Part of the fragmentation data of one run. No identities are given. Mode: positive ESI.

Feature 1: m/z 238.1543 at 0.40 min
strong (>30%): 138.055 144.066 150.055
medium (5-30%): 84.047 96.044 109.029 114.066 126.054 132.081 136.062 151.058 164.070 174.984 176.073

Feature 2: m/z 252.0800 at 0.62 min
strong (>30%): 234.951
medium (5-30%): 136.062 137.048 162.077 198.931 216.940 219.031 235.952
weak (<5%): 84.082 143.047 148.061 161.070 174.983 200.947

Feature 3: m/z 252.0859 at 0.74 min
strong (>30%): 137.047 234.951
medium (5-30%): 95.059 110.072 120.081 136.063 161.069 163.051 174.984 198.930 216.940 235.953 236.949
weak (<5%): 135.099

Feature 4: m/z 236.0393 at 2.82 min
strong (>30%): 162.055
medium (5-30%): 134.060 136.076 144.045 146.058 148.039 163.058 192.034 202.016 208.028 210.043 220.027 228.051
weak (<5%): 116.048

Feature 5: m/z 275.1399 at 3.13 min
strong (>30%): 234.952 252.961
medium (5-30%): 86.096 130.068 132.082 162.053 216.939 235.950 236.949 273.172
weak (<5%): 70.067 212.918

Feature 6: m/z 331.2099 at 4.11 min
strong (>30%): 331.208
medium (5-30%): 329.194
weak (<5%): 84.082 133.065 254.040 283.104 293.092

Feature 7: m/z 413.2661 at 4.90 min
strong (>30%): 413.266
medium (5-30%): 70.067 121.100 271.064 310.914 355.272 368.877 370.882 371.211 410.301 411.264

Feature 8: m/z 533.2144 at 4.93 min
strong (>30%): 142.938
medium (5-30%): 160.948 413.261 415.236 417.239 418.238 435.246 483.264 530.346 531.349 533.215
weak (<5%): 355.261 414.264 447.242

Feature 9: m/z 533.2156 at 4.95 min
strong (>30%): 142.938 483.262
medium (5-30%): 413.265 415.232 417.238 435.248 436.251 447.240 465.250 481.250 484.267 530.348 531.363 533.214

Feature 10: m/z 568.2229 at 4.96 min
strong (>30%): 411.220 429.231 447.241 527.198 528.202 545.209
medium (5-30%): 393.211 430.235 448.246 465.251 491.178 509.187 529.200 546.213

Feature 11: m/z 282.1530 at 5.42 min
strong (>30%): 214.110 223.117 232.122
medium (5-30%): 119.085 121.101 133.101 186.097 188.078 189.087 195.102 204.092 205.107 217.114 241.130

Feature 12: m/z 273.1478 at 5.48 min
strong (>30%): 88.077 106.086 234.950 256.262
medium (5-30%): 102.091 107.087 145.100 159.114 170.077 223.111 224.127 230.246 257.265 269.918

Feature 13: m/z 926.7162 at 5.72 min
strong (>30%): 926.716
weak (<5%): 908.706 923.007 924.695

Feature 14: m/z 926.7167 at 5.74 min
strong (>30%): 926.716
weak (<5%): 482.841 908.704 909.711 923.010 924.710

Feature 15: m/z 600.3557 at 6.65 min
strong (>30%): 577.340 578.343 595.351
medium (5-30%): 559.330 579.347 596.354
weak (<5%): 560.337 575.330 577.251 593.331 597.357

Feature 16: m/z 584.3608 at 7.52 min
strong (>30%): 561.345 562.350 579.355
medium (5-30%): 543.335 563.349 580.360
weak (<5%): 559.296 581.355

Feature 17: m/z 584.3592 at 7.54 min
strong (>30%): 561.345 562.349 579.355
medium (5-30%): 563.351 580.360
weak (<5%): 543.333 559.299 581.356

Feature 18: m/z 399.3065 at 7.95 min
strong (>30%): 399.308
medium (5-30%): 319.195 337.203

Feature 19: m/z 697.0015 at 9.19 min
strong (>30%): 175.132 233.176 389.253

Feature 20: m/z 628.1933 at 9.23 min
strong (>30%): 223.062 285.008 299.061 355.069 356.069
medium (5-30%): 167.055 224.063 225.041 281.051 286.010 357.068 359.029 371.100 429.087

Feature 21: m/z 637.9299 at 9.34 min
strong (>30%): 87.044 175.131 283.262 300.885 635.143
medium (5-30%): 636.161

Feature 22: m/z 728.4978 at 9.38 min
strong (>30%): 728.497
medium (5-30%): 175.132
weak (<5%): 233.171

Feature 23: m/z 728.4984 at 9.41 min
strong (>30%): 728.499
medium (5-30%): 117.090 186.126
weak (<5%): 233.171

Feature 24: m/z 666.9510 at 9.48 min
strong (>30%): 87.043 203.127 646.921 665.414

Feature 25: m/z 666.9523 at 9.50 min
strong (>30%): 87.045 646.930
medium (5-30%): 200.123 203.127 226.953 646.427

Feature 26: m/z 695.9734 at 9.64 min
strong (>30%): 87.045 117.087 203.130 675.442
medium (5-30%): 145.089

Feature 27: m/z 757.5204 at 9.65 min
strong (>30%): 757.518
medium (5-30%): 117.091 447.288
weak (<5%): 175.129 505.337 621.414

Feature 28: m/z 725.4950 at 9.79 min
strong (>30%): 87.045 725.497
medium (5-30%): 117.091 175.131 200.120 203.130 233.170 313.194 319.209 341.194 649.408

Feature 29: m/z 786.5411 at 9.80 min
strong (>30%): 786.542
medium (5-30%): 117.092 175.131 186.124 447.295 563.373 621.430 737.506 783.539 784.212 784.528
weak (<5%): 233.172 389.251 783.873

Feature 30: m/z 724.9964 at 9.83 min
strong (>30%): 87.045 203.127
medium (5-30%): 175.133 200.122 233.177 380.244 409.263 447.288 467.310 533.329 621.406 679.450 704.465 704.961

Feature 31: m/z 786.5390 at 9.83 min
strong (>30%): 786.543
medium (5-30%): 117.091 175.132 783.878 784.184
weak (<5%): 186.125 233.177 389.251 447.292 563.375 621.414 679.450 783.542 784.548

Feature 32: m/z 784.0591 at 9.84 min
strong (>30%): 87.044 117.090 175.132 186.124 215.146 233.175 291.215 389.246 447.287 505.329 563.373 564.380 737.493

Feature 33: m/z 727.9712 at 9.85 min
strong (>30%): 725.493 725.832 727.972
medium (5-30%): 87.044 203.129 724.807 725.155 726.168
weak (<5%): 496.333 704.960 724.997 725.253

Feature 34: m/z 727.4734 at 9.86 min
strong (>30%): 725.497 725.833 727.473
medium (5-30%): 87.045 704.468 724.810 725.151
weak (<5%): 200.120 341.188 389.247 438.295 704.968 725.089 725.916

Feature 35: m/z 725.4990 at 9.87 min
strong (>30%): 87.044 725.500
medium (5-30%): 99.080 117.092 175.134 233.176 389.248 438.287 447.293 467.312 496.331 505.327 525.358 679.452

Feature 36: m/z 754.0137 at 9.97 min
strong (>30%): 87.044
medium (5-30%): 145.087 200.121 203.126 261.169 733.486 734.501 751.838

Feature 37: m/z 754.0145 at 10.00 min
strong (>30%): 87.045 203.127
medium (5-30%): 175.132 417.251 475.291 751.491

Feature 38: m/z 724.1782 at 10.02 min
strong (>30%): 87.046 117.091 186.125 389.248 409.266 438.293 447.293 467.304 496.327 496.832 505.337 554.376 563.376 621.417

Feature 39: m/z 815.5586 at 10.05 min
strong (>30%): 815.558
medium (5-30%): 117.092 175.133 233.174 447.295 505.327
weak (<5%): 157.104 157.123 186.122 331.210 389.248 563.375 621.426 679.454

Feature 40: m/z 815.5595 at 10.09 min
strong (>30%): 815.558
medium (5-30%): 117.092 175.133 186.123 389.253 447.291 679.455
weak (<5%): 215.146 244.169 273.182 505.336 563.368 564.386 621.412

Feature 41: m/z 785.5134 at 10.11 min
strong (>30%): 785.513
medium (5-30%): 87.045 261.168 783.538 783.879
weak (<5%): 145.085 200.122 203.128 229.145 341.191

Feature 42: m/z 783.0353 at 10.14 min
strong (>30%): 87.044 203.129
medium (5-30%): 115.075 200.122 229.141 261.165 319.211 475.287 725.836 726.180 762.500 779.502

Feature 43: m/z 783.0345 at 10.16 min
strong (>30%): 87.044 200.124 203.129
medium (5-30%): 145.085 261.168 417.244 475.281 725.501 725.830 726.172 763.011

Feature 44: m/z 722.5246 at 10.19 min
strong (>30%): 117.091 175.132 380.244 389.250 438.286 447.292 467.309 496.331 554.868 563.375 621.413 719.486 719.993 720.497

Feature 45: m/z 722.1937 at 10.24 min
strong (>30%): 87.044 380.248 389.248 409.266 438.284 438.789 447.289 496.333 505.334 563.375 679.464 719.494 719.997 720.493

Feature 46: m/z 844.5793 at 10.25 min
strong (>30%): 844.581
medium (5-30%): 99.079 117.090 157.120 389.251 447.287 505.334 737.503 842.279 842.600
weak (<5%): 175.132 186.123 563.374 679.465

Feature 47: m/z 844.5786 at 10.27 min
strong (>30%): 844.581
medium (5-30%): 117.091 186.125 447.297 505.330 621.412 679.459
weak (<5%): 175.133 389.247 563.374 737.497 738.502 814.533 841.910

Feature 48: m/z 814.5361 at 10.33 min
strong (>30%): 814.534
medium (5-30%): 87.045 200.122 203.127
weak (<5%): 88.048 117.090 145.085 417.244 457.287 707.464 791.528 812.075 812.566

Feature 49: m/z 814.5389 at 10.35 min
strong (>30%): 814.532
medium (5-30%): 87.044 203.127
weak (<5%): 145.086 200.122 229.144 812.049

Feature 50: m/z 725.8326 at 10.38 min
strong (>30%): 725.833
medium (5-30%): 117.091 157.102 186.123 389.247 409.268 438.289 438.789 447.294 467.311 505.336 525.355 621.420 679.454

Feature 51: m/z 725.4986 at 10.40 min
strong (>30%): 725.498
medium (5-30%): 117.090 157.108 175.134 389.248 409.264 438.287 447.291 467.309 496.335 505.333 525.347 563.378 621.418

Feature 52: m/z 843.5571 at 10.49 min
strong (>30%): 843.558
medium (5-30%): 87.045 203.128 841.579 841.904
weak (<5%): 81.033 88.049 117.091 261.169 319.212 821.549 841.076

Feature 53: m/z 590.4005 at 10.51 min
strong (>30%): 587.548 588.552 590.400
medium (5-30%): 158.964 226.953
weak (<5%): 157.105 184.889 310.310 438.279 505.338 563.381 588.394 588.457

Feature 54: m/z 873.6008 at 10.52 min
strong (>30%): 873.602
medium (5-30%): 175.132 447.297 505.331 621.420 679.460
weak (<5%): 117.090 157.105 158.963 186.122 506.341 563.373 737.498 795.553

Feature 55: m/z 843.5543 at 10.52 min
strong (>30%): 843.557
medium (5-30%): 87.045 200.120 203.128 841.569 841.917
weak (<5%): 81.032 145.084 417.242 841.067

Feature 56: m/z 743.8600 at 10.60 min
strong (>30%): 87.044 99.080 117.092 186.123 233.173 389.241 409.280 438.278 447.292 467.314 496.334 525.344 679.469 737.514

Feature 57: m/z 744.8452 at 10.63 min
strong (>30%): 744.841
medium (5-30%): 87.046 117.091 175.134 380.248 389.249 409.268 438.293 447.292 467.311 467.813 554.367 621.411 679.457

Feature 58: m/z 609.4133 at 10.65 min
strong (>30%): 609.411
medium (5-30%): 90.975 117.091 157.125 226.949 233.176 362.816 380.241 409.267 447.294 505.331

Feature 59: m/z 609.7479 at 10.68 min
strong (>30%): 609.748
medium (5-30%): 117.091 447.292 563.378
weak (<5%): 158.963 175.132 233.173 362.824 389.252 438.790 505.330 606.402

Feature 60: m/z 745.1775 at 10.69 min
strong (>30%): 745.181
medium (5-30%): 117.093 186.125 380.246 389.252 409.265 438.290 447.292 467.315 467.810 496.327 525.850 554.372 737.494

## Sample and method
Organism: Mus musculus
Acquired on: maXis
Preparation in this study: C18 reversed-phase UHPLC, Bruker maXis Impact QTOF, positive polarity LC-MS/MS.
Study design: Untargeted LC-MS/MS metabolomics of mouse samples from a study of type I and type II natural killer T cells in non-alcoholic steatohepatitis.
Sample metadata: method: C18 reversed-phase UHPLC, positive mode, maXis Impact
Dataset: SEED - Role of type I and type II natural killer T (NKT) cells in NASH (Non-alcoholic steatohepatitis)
